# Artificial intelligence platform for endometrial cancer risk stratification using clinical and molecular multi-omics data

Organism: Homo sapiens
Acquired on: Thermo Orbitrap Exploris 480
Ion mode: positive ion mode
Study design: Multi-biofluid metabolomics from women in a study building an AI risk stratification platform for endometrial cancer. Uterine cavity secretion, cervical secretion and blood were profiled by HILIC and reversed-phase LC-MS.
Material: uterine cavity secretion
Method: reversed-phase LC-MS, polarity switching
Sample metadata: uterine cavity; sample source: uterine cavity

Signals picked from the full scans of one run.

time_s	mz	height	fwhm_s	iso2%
55	220.910	8.6e5	5	-
55	290.939	9.7e5	11	-
57	260.928	2.4e6	11	-
57	136.048	4.7e6	18	-
57	244.954	3.4e6	11	-
57	184.094	2.7e6	9	-
57	156.042	2.5e6	10	-
57	152.022	1.1e6	18	-
58	80.948	3.8e6	3	-
58	200.068	1.5e6	8	-
58	161.019	1.4e6	5	-
58	246.951	1.3e6	9	-
59	276.902	8.3e5	10	-
60	299.009	4.3e6	13	-
60	80.948	2.8e6	8	-
60	515.007	1.4e6	9	-
61	314.983	2.2e6	11	-
61	268.999	1.2e7	13	-
61	284.973	5.7e6	11	-
61	82.014	2.1e6	42	-
61	433.005	2.0e6	9	-
61	166.951	1.5e6	14	-
61	448.978	1.2e6	9	-
61	72.028	9.9e5	42	-
61	351.001	9.6e5	11	-
61	262.926	9.3e5	11	-
62	104.992	1.1e7	11	-
62	186.995	8.3e6	14	-
62	71.029	6.4e6	43	-
62	202.969	3.7e6	11	-
62	100.024	1.3e6	48	-
62	300.946	1.1e6	10	-
62	530.982	8.3e5	9	-
62	366.975	7.9e5	11	-
62	207.051	7.9e5	15	-
63	82.537	4.0e6	15	-
63	136.940	2.1e6	12	-
63	218.943	9.7e5	10	-
63	71.530	1.0e6	24	-
64	216.015	1.1e6	16	-
64	360.958	9.2e5	10	-
65	86.097	6.5e6	5	-
65	191.077	2.7e6	17	-
65	192.040	2.5e6	15	-
65	344.984	1.7e6	11	-
65	329.007	9.8e5	17	-
65	340.072	1.3e6	13	-
66	98.975	3.9e6	6	-
66	177.061	8.5e5	15	-
67	114.066	9.0e6	8	-
67	178.059	3.1e6	27	-
67	200.041	2.2e6	18	-
67	169.095	1.7e6	21	-
67	197.101	8.2e5	29	-
68	176.066	1.1e7	15	-
68	262.982	1.8e6	32	-
68	247.004	1.6e6	26	18
69	129.052	1.6e6	19	-
69	84.081	3.5e6	9	-
70	110.071	4.2e6	7	-
70	87.100	1.0e6	9	-
71	120.081	3.9e6	3	-
71	236.998	1.0e6	17	-
71	393.193	8.4e5	3	-
71	215.016	1.8e6	19	-
71	160.045	1.0e6	60	-
71	148.060	1.0e6	27	-
72	232.154	7.2e6	7	-
72	213.000	1.2e6	10	-
73	132.102	1.3e7	10	-
73	156.077	1.3e7	38	-
73	114.066	1.3e7	8	-
73	169.036	6.3e6	12	-
73	147.113	5.1e6	24	-
73	130.086	5.1e6	25	-
73	110.071	5.1e6	12	-
73	637.140	1.2e6	9	-
73	147.044	9.3e5	9	-
73	308.081	9.0e5	9	-
73	218.139	1.2e7	7	-
73	204.063	3.0e6	9	-
73	226.045	2.2e6	13	-
73	184.073	2.2e6	31	-
73	695.076	1.0e6	9	-
73	119.049	9.8e5	8	-
74	613.159	1.3e7	10	11
74	307.083	1.2e7	10	-
74	182.081	7.3e6	9	-
74	124.024	4.5e6	19	40
74	165.055	4.3e6	9	-
74	657.123	4.1e6	9	13
74	136.076	3.3e6	9	-
74	679.105	2.5e6	10	-
74	318.068	1.8e6	11	-
74	130.050	1.6e6	21	-
74	137.071	1.4e6	60	-
74	326.057	1.3e6	11	-
74	701.086	1.2e6	11	-
75	635.141	1.1e7	9	-
75	104.992	4.0e6	7	-
75	651.111	2.1e6	9	18
75	144.032	1.8e6	60	-
75	673.092	1.1e6	11	-
75	170.092	9.7e5	40	-
75	184.046	9.6e5	51	-
75	484.116	1.7e6	11	-
76	82.537	3.3e6	17	-
76	119.019	2.4e6	17	-
76	175.002	1.5e6	13	-
77	114.066	1.3e7	7	-
77	142.035	1.2e7	60	-
77	167.090	2.0e6	13	-
77	88.023	1.5e6	25	-
77	177.043	9.2e5	20	-
77	138.049	8.1e5	13	-
78	103.054	2.2e6	14	-
78	652.053	1.3e6	19	-
78	264.055	1.1e6	13	-
78	226.024	1.1e6	10	-
78	255.091	8.0e5	10	-
79	159.028	6.9e6	13	-
79	210.050	4.1e6	11	-
79	181.009	8.3e5	17	-
79	188.068	3.8e6	12	-
79	426.991	1.8e6	23	-
79	248.077	1.1e6	7	14
79	203.150	8.4e5	39	-
80	79.018	5.5e6	21	-
80	121.084	2.0e6	13	-
81	630.071	9.6e5	21	-
82	143.035	1.5e6	60	-
83	128.071	1.3e6	5	-
84	79.018	6.3e6	14	-
84	110.071	4.3e6	23	-
84	113.035	2.8e6	5	-
85	205.056	1.0e6	7	-
85	165.051	9.0e5	33	-
86	116.986	2.7e6	20	-
86	149.018	2.3e6	7	-
86	187.045	1.0e6	7	-
87	153.041	3.1e6	7	-
87	128.071	2.2e6	7	-
87	155.082	2.0e6	9	-
87	392.034	1.7e6	7	-
87	109.076	1.1e6	8	-
88	370.052	5.6e6	7	-
89	86.060	1.3e7	6	-
90	267.059	1.1e7	5	-
90	114.066	9.5e6	21	-
91	262.165	2.7e6	7	-
91	82.537	2.5e6	10	-
91	327.067	2.4e6	5	14
91	343.045	1.3e6	5	-
91	289.041	1.2e6	5	-
92	229.155	4.3e6	5	-
93	132.958	1.5e6	24	-
94	90.526	8.1e5	29	-
95	132.138	6.4e6	3	-
95	542.068	4.1e6	3	-
95	221.092	3.8e6	3	-
95	176.038	3.6e6	3	-
95	203.082	3.5e6	3	-
95	138.091	3.4e6	3	-
95	332.562	2.9e6	3	-
95	686.098	2.8e6	3	-
95	524.058	2.7e6	3	-
95	70.013	2.6e6	49	-
95	428.036	2.6e6	7	-
95	84.081	2.2e6	9	-
95	564.051	2.2e6	3	-
95	118.123	2.2e6	3	-
95	480.257	1.7e6	3	-
95	190.144	1.7e6	3	-
95	102.091	1.5e6	3	-
95	84.044	1.4e6	22	-
95	89.060	1.3e6	3	-
95	318.503	1.2e6	3	-
95	219.036	1.1e6	4	-
95	247.129	1.1e6	3	-
95	146.154	1.0e6	3	-
95	189.052	9.8e5	3	-
95	280.212	9.1e5	3	-
95	414.234	8.5e5	3	-
95	112.051	8.4e5	5	-
95	385.067	8.0e5	3	-
95	269.088	7.9e6	3	-
95	537.168	3.8e6	3	-
95	153.066	3.2e6	3	-
95	166.072	2.6e6	3	-
95	361.041	2.2e6	3	-
95	80.050	1.9e6	7	-
95	138.043	1.8e6	3	-
95	162.058	1.7e6	3	-
95	313.052	1.5e6	3	-
95	151.096	1.5e6	3	-
95	215.048	1.4e6	3	-
95	382.147	1.3e6	3	-
95	205.064	1.2e6	3	-
95	219.076	1.2e6	3	-
95	367.056	1.0e6	3	-
95	124.052	9.7e5	3	-
95	326.255	9.1e5	3	-
95	274.072	8.5e5	3	-
95	383.028	8.4e5	3	-
95	339.059	8.3e5	3	-
95	351.078	8.3e5	3	-
95	290.160	8.3e5	3	-
95	189.135	8.0e5	50	-
95	237.047	7.9e5	3	-
97	367.150	4.1e6	4	-
97	294.155	3.1e6	5	-
97	316.137	1.7e6	4	-
97	574.162	1.3e6	3	-
97	88.076	1.1e6	5	-
97	179.040	8.9e5	108	-
97	276.144	8.0e5	5	-
97	306.081	1.2e7	5	-
97	217.105	6.3e6	7	-
97	284.099	6.1e6	4	-
97	219.170	4.3e6	5	-
97	389.132	1.2e6	4	-
98	116.986	3.5e6	16	-
98	322.055	3.5e6	4	-
98	385.129	2.5e6	4	-
98	220.118	1.9e6	6	-
98	242.100	1.5e6	6	-
98	88.023	1.3e6	29	-
98	174.022	1.1e6	6	-
98	254.137	8.9e5	7	-
99	209.092	9.7e6	5	-
99	253.056	1.2e6	4	-
99	98.975	1.2e7	39	-
99	192.066	1.0e7	5	-
99	231.074	5.5e6	5	14
99	378.133	5.1e6	5	-
99	94.065	4.1e6	5	-
99	136.076	2.2e6	6	-
99	400.115	2.2e6	5	-
99	146.060	2.0e6	4	-
99	174.055	1.6e6	5	-
99	195.123	1.3e6	10	-
100	163.063	8.1e5	53	-
101	131.049	1.2e6	3	-
101	233.100	1.7e6	7	-
101	95.049	1.6e6	6	-
102	188.068	1.4e7	5	-
102	210.050	9.1e6	5	-
102	103.054	8.7e6	5	-
102	264.055	6.2e6	6	-
102	280.027	3.0e6	6	10
102	266.088	2.5e6	5	13
102	369.112	2.0e6	5	-
102	226.024	1.8e6	4	-
102	107.049	1.3e6	5	-
102	91.054	9.9e5	6	-
102	391.094	9.6e5	5	-
102	371.145	8.0e5	3	-
103	248.077	4.1e6	7	14
103	149.060	3.0e6	5	-
103	192.159	2.5e6	5	-
103	286.037	2.1e6	7	-
103	270.059	1.6e6	5	17
103	302.009	1.4e6	6	-
103	79.054	1.3e6	5	-
103	222.044	9.1e5	6	-
103	179.076	8.2e5	52	-
103	161.066	4.9e6	59	-
103	101.008	2.7e6	44	-
103	161.029	1.8e6	117	-
103	184.082	1.3e6	48	-
103	203.053	1.3e6	34	-
103	143.055	8.0e5	42	-
104	198.074	2.0e6	5	-
104	81.070	1.2e6	67	-
105	119.019	3.3e6	100	-
106	84.044	1.1e6	75	-
107	100.076	3.7e6	3	-
109	100.076	6.4e6	5	-
110	104.992	2.0e6	7	-
111	98.975	1.2e7	4	-
112	258.998	8.1e5	77	-
114	104.992	2.0e6	3	-
116	98.975	1.2e7	5	-
116	104.992	2.2e6	5	-
117	100.076	8.4e6	9	-
120	114.066	3.8e6	25	-
120	104.992	2.0e6	3	-
120	172.006	2.0e6	11	-
120	113.964	1.5e6	60	-
123	237.087	8.4e5	8	-
126	98.975	1.3e7	10	1
126	276.181	9.7e5	11	-
127	821.887	1.1e6	13	-
128	70.013	1.8e6	15	-
131	98.975	1.3e7	4	-
131	70.013	1.7e6	3	-
134	90.948	1.0e6	39	-
135	104.992	2.3e6	22	-
137	98.975	1.3e7	8	-
137	116.986	3.8e6	81	-
142	70.013	1.7e6	3	-
142	98.975	1.3e7	7	-
142	72.937	1.2e6	46	-
143	88.023	8.7e5	18	-
146	208.133	8.6e5	9	-
146	88.023	8.3e5	3	-
146	177.007	1.3e6	108	-
147	104.992	2.1e6	4	-
147	158.996	9.6e5	108	-
147	163.018	8.6e5	112	-
148	182.079	9.4e5	10	-
150	113.964	1.7e6	3	-
150	276.181	1.2e6	9	-
150	72.937	1.1e6	4	-
150	90.948	1.1e6	21	-
154	124.024	1.9e6	16	-
154	72.937	1.1e6	2	-
156	372.101	1.6e6	121	-
156	299.062	8.9e5	115	-
158	81.070	1.1e6	9	-
158	88.023	9.3e5	16	-
162	72.937	1.6e6	33	-
162	90.948	1.2e6	7	-
163	98.975	1.2e7	6	-
166	821.887	6.4e6	19	-
166	104.992	2.4e6	25	-
166	843.869	1.8e6	18	-
166	70.013	1.7e6	13	-
166	123.055	1.5e6	4	-
167	113.964	1.8e6	18	-
168	822.890	1.4e6	19	-
168	290.948	1.2e6	95	-
169	98.975	1.2e7	3	-
169	344.984	1.2e6	92	-
169	362.086	1.1e6	28	-
169	193.016	8.1e5	99	-
170	79.018	3.7e6	26	-
170	355.070	3.6e6	133	-
170	262.982	2.1e6	104	-
170	195.123	1.6e6	16	-
172	217.105	9.5e6	15	-
172	132.958	4.5e6	98	-
172	70.013	1.7e6	10	-
172	113.964	1.7e6	5	-
172	278.954	1.0e6	97	-
172	98.975	1.3e7	18	-
172	223.064	2.0e6	102	-
172	124.024	1.7e6	5	-
172	123.055	1.4e6	7	-
172	81.070	1.1e6	19	-
172	356.070	1.0e6	105	-
172	373.098	8.8e5	110	-
174	104.992	2.3e6	10	-
174	113.964	1.8e6	9	-
174	124.024	1.7e6	6	-
176	150.969	2.3e6	104	-
177	371.101	4.6e6	121	-
182	90.948	1.1e6	31	-
183	113.964	2.0e6	7	-
183	220.118	1.3e6	16	-
183	175.005	1.0e6	97	-
184	123.055	1.3e6	5	-
185	104.992	2.3e6	6	-
186	253.946	1.0e6	87	-
186	130.086	8.2e5	29	-
188	72.937	1.1e6	16	-
188	88.023	1.0e6	11	-
192	98.975	1.1e7	13	-
193	304.300	8.3e5	3	-
194	113.964	2.4e6	9	-
194	382.044	3.2e6	7	-
194	88.023	1.9e6	23	-
194	404.027	1.8e6	7	-
194	340.034	1.3e6	7	-
195	350.095	3.5e6	7	9
195	137.059	1.3e6	7	-
195	157.975	1.2e6	223	-
195	611.103	9.7e5	5	-
196	366.072	4.4e6	8	-
196	589.120	2.6e6	5	-
196	322.023	1.0e6	9	-
196	381.037	9.6e5	7	-
196	388.054	9.2e5	7	-
197	79.018	5.0e6	5	-
197	191.972	1.3e6	87	-
198	173.985	1.3e7	146	-
198	276.181	2.5e6	7	-
198	184.094	2.3e6	13	-
198	111.984	2.2e6	130	-
198	156.978	1.2e6	116	-
198	70.013	2.4e6	15	-
198	171.990	7.9e5	80	-
200	113.964	2.4e6	4	-
201	118.123	2.8e6	11	-
201	244.154	1.1e6	5	-
201	142.086	8.3e5	7	-
202	98.512	8.5e5	6	-
202	123.055	2.0e6	19	-
202	157.084	1.8e6	13	-
204	98.975	9.3e6	7	-
